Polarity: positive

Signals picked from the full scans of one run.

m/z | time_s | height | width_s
648.655 | 958 | 2.9e1 | 6
539.529 | 958 | 2.0e1 | 8
146.986 | 959 | 3.4e1 | 7
536.517 | 959 | 2.7e1 | 5
534.509 | 959 | 2.4e1 | 6
647.636 | 959 | 2.1e1 | 3
551.528 | 959 | 2.0e1 | 5
171.157 | 959 | 1.0e1 | 5
705.723 | 959 | 9.5e0 | 4
149.024 | 959 | 9.1e0 | 4
702.681 | 959 | 1.8e1 | 2
547.503 | 959 | 1.7e1 | 5
140.964 | 959 | 1.1e1 | 6
552.552 | 960 | 3.3e1 | 3
591.567 | 960 | 2.3e1 | 5
651.645 | 960 | 2.1e1 | 5
508.501 | 960 | 1.7e1 | 5
142.991 | 960 | 1.7e1 | 3
542.574 | 960 | 1.3e1 | 6
149.029 | 960 | 1.1e1 | 5
554.563 | 960 | 3.6e1 | 8
602.569 | 960 | 3.2e1 | 13
662.664 | 960 | 2.7e1 | 7
512.514 | 960 | 2.0e1 | 5
443.336 | 960 | 1.3e1 | 7
157.086 | 961 | 1.3e1 | 3
138.967 | 961 | 9.0e0 | 2
710.644 | 961 | 8.4e0 | 3
928.240 | 961 | 6.7e0 | 5
112.519 | 961 | 2.9e1 | 6
339.347 | 961 | 2.0e1 | 8
715.214 | 961 | 1.9e1 | 6
101.509 | 961 | 1.8e1 | 6
484.495 | 961 | 1.3e1 | 5
147.946 | 961 | 6.1e0 | 5
577.552 | 962 | 2.7e1 | 7
528.530 | 962 | 1.1e1 | 3
604.590 | 962 | 3.5e1 | 7
103.959 | 962 | 2.5e1 | 18
643.611 | 962 | 1.1e1 | 4
537.530 | 963 | 1.7e1 | 4
733.674 | 963 | 4.1e0 | 5
634.624 | 964 | 3.4e1 | 9
611.646 | 964 | 1.5e1 | 4
579.568 | 964 | 3.0e1 | 5
593.584 | 964 | 2.8e1 | 6
609.617 | 964 | 2.0e1 | 5
102.128 | 964 | 1.9e1 | 4
629.603 | 964 | 1.7e1 | 3
615.543 | 964 | 1.7e1 | 5
648.643 | 965 | 3.2e1 | 6
640.603 | 965 | 2.5e1 | 7
674.665 | 965 | 2.5e1 | 7
740.696 | 965 | 1.1e1 | 3
662.654 | 965 | 3.2e1 | 6
508.490 | 965 | 2.6e1 | 8
105.955 | 965 | 1.3e1 | 6
685.653 | 965 | 1.0e1 | 4
142.095 | 965 | 6.7e0 | 3
681.621 | 965 | 6.1e0 | 4
553.552 | 966 | 3.1e1 | 3
650.645 | 966 | 2.9e1 | 10
115.963 | 966 | 1.1e1 | 5
114.020 | 966 | 7.1e0 | 6
686.646 | 966 | 2.5e1 | 5
549.511 | 966 | 2.2e1 | 2
600.560 | 966 | 2.0e1 | 4
714.681 | 966 | 1.4e1 | 4
742.734 | 966 | 7.1e0 | 4
582.598 | 967 | 3.4e1 | 6
715.198 | 967 | 1.8e1 | 4
721.555 | 967 | 1.1e1 | 3
110.017 | 967 | 1.1e1 | 7
536.529 | 968 | 3.4e1 | 5
550.530 | 968 | 3.3e1 | 3
596.621 | 968 | 2.5e1 | 7
558.498 | 968 | 1.4e1 | 4
137.964 | 968 | 6.1e0 | 4
630.603 | 968 | 2.6e1 | 5
112.518 | 968 | 2.6e1 | 12
470.463 | 968 | 8.1e0 | 2
560.518 | 969 | 2.9e1 | 7
223.990 | 969 | 2.1e1 | 4
583.618 | 969 | 1.8e1 | 4
530.449 | 969 | 9.1e0 | 4
624.642 | 969 | 3.0e1 | 6
690.677 | 969 | 2.2e1 | 7
635.618 | 969 | 2.1e1 | 5
674.649 | 969 | 2.0e1 | 5
818.723 | 969 | 9.1e0 | 3
636.647 | 970 | 3.1e1 | 7
522.501 | 970 | 2.5e1 | 8
652.673 | 970 | 2.3e1 | 6
546.501 | 970 | 2.1e1 | 3
186.984 | 970 | 1.8e1 | 3
537.526 | 970 | 1.5e1 | 3
290.213 | 970 | 7.1e0 | 2
593.599 | 970 | 2.5e1 | 7
633.597 | 970 | 2.1e1 | 5
700.672 | 970 | 1.7e1 | 7
